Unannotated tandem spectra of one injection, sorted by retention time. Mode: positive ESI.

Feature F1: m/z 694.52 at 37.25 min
157.1223 [394]
159.1378 [108]
171.1380 [116]
173.1176 [106]
175.1329 [999]
176.1363 [113]
199.1693 [127]
215.1635 [43]
227.2004 [131]
233.1745 [548]
251.1860 [42]
291.2161 [118]
299.0606 [225]
307.2637 [43]
367.2679 [49]
676.5678 [175]

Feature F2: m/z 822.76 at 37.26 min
219.2107 [150]
239.2368 [267]
256.2632 [318]
299.0614 [602]
300.0616 [165]
313.2733 [427]
314.2768 [100]
523.4720 [327]
524.4759 [120]
537.4890 [215]
549.4879 [732]
550.4911 [340]
551.5031 [999]
552.5070 [226]
563.5037 [125]
565.5201 [146]
577.5190 [174]
806.6351 [208]

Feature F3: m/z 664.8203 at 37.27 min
149.0238 [61]
157.1225 [437]
159.1375 [42]
175.1329 [999]
176.1356 [55]
233.1743 [358]
299.0606 [320]
300.0609 [51]
341.0167 [49]
359.0281 [100]
382.0849 [45]
433.3586 [44]

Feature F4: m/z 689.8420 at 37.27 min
157.1223 [393]
159.1377 [86]
169.0260 [74]
175.1329 [999]
176.1361 [103]
233.1745 [375]
234.1783 [66]
291.2159 [90]
299.0605 [217]
367.2678 [68]

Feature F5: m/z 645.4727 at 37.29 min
142.0507 [307]
149.0232 [164]
151.0155 [593]
157.1222 [397]
164.0637 [196]
169.0260 [892]
175.1328 [996]
177.1121 [372]
195.0417 [265]
213.0519 [405]
233.1747 [340]
257.0779 [359]
299.0614 [999]
300.0627 [286]
301.1043 [273]
307.2620 [186]
345.1302 [151]
621.4153 [134]

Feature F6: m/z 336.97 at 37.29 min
71.0863 [49]
149.0233 [999]
150.0266 [116]
236.8778 [81]
254.8882 [114]

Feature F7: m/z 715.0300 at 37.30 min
227.2004 [109]
283.2628 [999]
284.2661 [225]

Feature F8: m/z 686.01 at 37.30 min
149.0233 [315]
157.1220 [378]
169.0264 [92]
175.1328 [999]
176.1366 [81]
233.1748 [314]
255.2315 [101]
285.0087 [86]
299.0613 [666]
300.0613 [99]
301.0590 [78]
307.2627 [84]
355.0697 [70]
359.0293 [75]
447.2926 [82]
505.3316 [78]
563.3768 [74]
679.4594 [96]

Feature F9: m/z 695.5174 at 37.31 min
157.1223 [296]
159.1381 [100]
175.1329 [741]
176.1365 [61]
227.2004 [76]
233.1746 [391]
251.1853 [55]
283.2629 [999]
291.2170 [83]
299.0606 [122]
309.2269 [68]
367.2693 [66]
447.2914 [56]
505.3336 [75]
563.3745 [64]
581.2419 [60]
621.4155 [59]
679.4613 [79]

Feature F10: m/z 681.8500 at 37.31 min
157.1223 [391]
159.1378 [91]
169.0256 [54]
175.1329 [999]
176.1361 [49]
233.1745 [428]
251.1846 [51]
285.0094 [42]
291.2163 [105]
299.0609 [219]
300.0605 [47]
307.2638 [45]
367.2683 [96]
505.3321 [48]
563.3736 [92]
621.4199 [102]
679.4620 [112]

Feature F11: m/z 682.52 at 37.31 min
157.1222 [397]
159.1380 [56]
175.1329 [999]
176.1361 [47]
233.1746 [436]
234.1773 [52]
251.1848 [55]
291.2166 [97]
299.0611 [230]
309.2280 [49]
359.0267 [50]
505.3348 [41]
621.4156 [129]
679.4604 [56]

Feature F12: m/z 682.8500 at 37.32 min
151.0154 [52]
157.1222 [363]
159.1380 [111]
175.1329 [999]
176.1362 [118]
233.1747 [372]
299.0617 [181]
309.2261 [46]
349.2544 [43]
389.2518 [43]
505.3340 [57]
563.3715 [49]
679.4632 [57]

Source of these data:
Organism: Theonella swinhoei
Instrument: Q Exactive
Preparation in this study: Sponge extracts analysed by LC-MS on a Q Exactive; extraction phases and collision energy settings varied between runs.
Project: Theonella swinhoei (white chemotype)
